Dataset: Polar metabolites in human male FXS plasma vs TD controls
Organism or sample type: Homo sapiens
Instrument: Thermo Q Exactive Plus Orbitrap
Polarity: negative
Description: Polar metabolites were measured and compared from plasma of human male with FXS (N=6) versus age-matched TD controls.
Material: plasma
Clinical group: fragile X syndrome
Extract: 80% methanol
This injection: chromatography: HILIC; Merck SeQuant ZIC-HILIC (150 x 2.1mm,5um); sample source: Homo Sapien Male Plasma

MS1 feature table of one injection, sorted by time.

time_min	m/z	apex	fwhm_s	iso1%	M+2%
12.72	220.101	6.8e4	13	-	-
12.77	94.976	1.6e5	13	-	-
12.79	94.992	4.0e5	4	-	-
12.79	103.002	6.6e4	32	-	-
12.82	195.905	1.1e5	48	-	-
12.86	194.905	6.3e5	48	-	-
12.89	272.884	9.8e4	39	-	-
12.91	209.934	6.7e4	19	-	-
12.94	133.051	5.2e5	19	-	-
12.94	176.046	1.1e5	14	-	-
12.94	188.093	6.9e4	35	-	-
12.96	199.062	8.0e4	14	-	-
12.96	213.078	7.7e4	58	-	-
12.96	177.041	7.5e4	16	-	-
12.96	191.093	7.4e4	14	-	-
12.96	137.046	7.2e4	7	-	-
12.96	104.024	6.5e4	25	-	-
13.01	179.124	1.7e5	22	-	-
13.01	195.086	1.3e5	20	-	-
13.03	175.954	7.4e4	116	-	-
13.03	178.060	7.1e4	7	-	-
13.08	131.034	6.9e5	16	-	-
13.08	131.082	6.1e5	23	-	-
13.08	133.051	4.6e5	7	-	-
13.08	94.003	2.1e5	7	-	-
13.08	170.046	8.0e4	26	-	-
13.08	156.077	7.0e4	14	-	-
13.13	94.992	4.4e5	4	-	-
13.15	94.984	6.9e4	10	-	-
13.20	164.071	7.9e4	75	-	-
13.20	118.050	7.6e4	29	-	-
13.20	95.012	7.0e4	7	-	-
13.20	180.077	6.5e4	10	-	-
13.23	74.992	2.0e5	269	-	-
13.23	115.029	7.5e4	10	-	-
13.25	133.051	6.2e5	13	5	-
13.25	197.083	7.8e4	13	-	-
13.25	94.040	6.9e4	14	-	-
13.27	94.982	1.6e5	22	-	-
13.27	109.003	6.5e4	14	-	-
